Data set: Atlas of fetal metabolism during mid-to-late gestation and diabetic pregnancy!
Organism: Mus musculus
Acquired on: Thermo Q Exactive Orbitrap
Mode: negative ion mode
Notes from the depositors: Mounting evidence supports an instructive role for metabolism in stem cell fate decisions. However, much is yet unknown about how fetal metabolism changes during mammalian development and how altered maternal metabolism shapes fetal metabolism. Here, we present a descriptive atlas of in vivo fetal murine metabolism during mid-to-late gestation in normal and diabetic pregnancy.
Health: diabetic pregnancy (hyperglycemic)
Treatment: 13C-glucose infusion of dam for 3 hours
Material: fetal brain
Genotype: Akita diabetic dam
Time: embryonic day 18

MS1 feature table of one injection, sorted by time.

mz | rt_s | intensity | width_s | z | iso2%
708.059 | 521 | 1.7e5 | 16 | - | -
464.047 | 521 | 7.2e4 | 16 | - | -
323.077 | 521 | 5.4e4 | 22 | - | -
871.059 | 521 | 3.9e4 | 13 | - | -
185.028 | 521 | 3.5e4 | 22 | - | -
117.053 | 521 | 2.9e4 | 28 | - | -
849.079 | 524 | 9.8e4 | 16 | - | -
140.022 | 524 | 9.2e4 | 13 | - | -
180.003 | 524 | 5.5e4 | 22 | - | -
330.070 | 524 | 3.5e4 | 13 | - | -
332.038 | 524 | 3.1e4 | 16 | - | -
350.049 | 524 | 2.9e4 | 16 | - | -
182.947 | 524 | 2.4e4 | 25 | - | -
464.096 | 524 | 2.3e4 | 16 | - | -
223.045 | 524 | 1.8e4 | 16 | - | -
140.016 | 528 | 2.3e5 | 22 | 1 | -
140.053 | 528 | 2.1e5 | 25 | - | -
161.993 | 528 | 1.9e5 | 22 | - | -
467.090 | 528 | 1.6e5 | 19 | 1 | -
986.125 | 528 | 1.4e5 | 13 | - | -
398.130 | 528 | 1.2e5 | 25 | - | -
139.988 | 528 | 1.1e5 | 22 | - | -
447.095 | 528 | 5.2e4 | 19 | - | -
280.908 | 528 | 5.1e4 | 16 | - | -
464.005 | 528 | 4.9e4 | 16 | - | -
112.960 | 528 | 4.8e4 | 565 | - | -
172.024 | 528 | 4.7e4 | 34 | - | -
539.149 | 528 | 4.0e4 | 19 | - | -
313.171 | 528 | 3.2e4 | 22 | - | -
292.067 | 528 | 3.1e4 | 25 | - | -
448.169 | 528 | 2.4e4 | 13 | - | -
182.978 | 528 | 1.3e4 | 25 | - | -
444.031 | 531 | 2.4e5 | 22 | - | -
340.997 | 531 | 1.7e5 | 19 | - | -
141.008 | 531 | 1.6e5 | 19 | - | -
585.051 | 531 | 1.3e5 | 16 | - | -
351.099 | 531 | 1.0e5 | 22 | - | -
146.016 | 531 | 9.8e4 | 16 | - | -
726.070 | 531 | 9.1e4 | 13 | - | -
295.081 | 531 | 6.8e4 | 16 | - | -
223.993 | 531 | 6.0e4 | 22 | - | -
195.968 | 531 | 5.3e4 | 19 | - | -
179.990 | 531 | 4.2e4 | 19 | - | -
102.026 | 531 | 3.7e4 | 25 | - | -
269.091 | 531 | 2.8e4 | 16 | - | -
601.018 | 531 | 2.1e4 | 13 | - | -
139.965 | 534 | 2.4e5 | 25 | - | -
347.039 | 534 | 2.2e5 | 22 | - | -
233.077 | 534 | 2.1e5 | 16 | - | -
407.106 | 534 | 1.8e5 | 12 | - | -
362.079 | 534 | 1.7e5 | 12 | - | -
167.996 | 534 | 1.7e5 | 19 | - | -
190.035 | 534 | 1.3e5 | 19 | - | -
183.029 | 534 | 1.2e5 | 63 | - | -
201.051 | 534 | 1.0e5 | 12 | - | -
260.088 | 534 | 9.2e4 | 19 | - | -
147.020 | 534 | 8.6e4 | 13 | - | -
295.966 | 534 | 7.7e4 | 13 | - | -
276.083 | 534 | 7.3e4 | 16 | - | -
274.140 | 534 | 4.2e4 | 12 | - | -
160.024 | 534 | 4.1e4 | 28 | - | -
78.976 | 534 | 3.8e4 | 16 | - | -
488.058 | 534 | 3.3e4 | 13 | - | -
184.060 | 534 | 3.3e4 | 35 | - | -
95.004 | 534 | 2.9e4 | 62 | - | -
297.955 | 537 | 2.4e5 | 16 | - | -
219.977 | 537 | 2.1e5 | 22 | - | -
400.989 | 537 | 2.0e5 | 16 | - | -
246.072 | 537 | 1.9e5 | 13 | - | -
178.993 | 537 | 1.6e5 | 28 | - | -
520.026 | 537 | 1.4e5 | 13 | - | -
240.018 | 537 | 1.3e5 | 19 | - | -
303.094 | 537 | 1.3e5 | 12 | - | -
342.056 | 537 | 1.2e5 | 19 | - | -
140.030 | 537 | 1.1e5 | 25 | - | -
379.068 | 537 | 1.1e5 | 19 | - | -
140.026 | 537 | 9.8e4 | 16 | - | -
396.082 | 537 | 7.9e4 | 12 | - | -
232.021 | 537 | 6.8e4 | 13 | - | -
503.161 | 537 | 6.0e4 | 25 | - | -
134.988 | 537 | 5.8e4 | 9 | - | -
231.027 | 537 | 5.3e4 | 12 | - | -
463.063 | 537 | 4.8e4 | 13 | - | -
207.044 | 537 | 4.7e4 | 16 | - | -
177.040 | 537 | 4.4e4 | 22 | - | -
139.006 | 537 | 4.4e4 | 37 | - | -
170.996 | 540 | 2.0e5 | 64 | - | -
259.970 | 540 | 1.9e5 | 19 | - | -
394.067 | 540 | 1.7e5 | 22 | - | -
252.924 | 540 | 1.7e5 | 19 | - | -
291.012 | 540 | 1.6e5 | 12 | - | -
476.984 | 540 | 1.5e5 | 15 | - | -
179.026 | 540 | 1.4e5 | 15 | - | -
140.017 | 540 | 1.3e5 | 22 | - | -
103.002 | 540 | 1.3e5 | 22 | - | -
618.002 | 540 | 1.3e5 | 12 | - | -
277.157 | 540 | 1.2e5 | 9 | - | -
96.964 | 540 | 1.1e5 | 19 | - | -
400.041 | 540 | 1.1e5 | 22 | - | -
362.996 | 540 | 1.1e5 | 19 | - | -
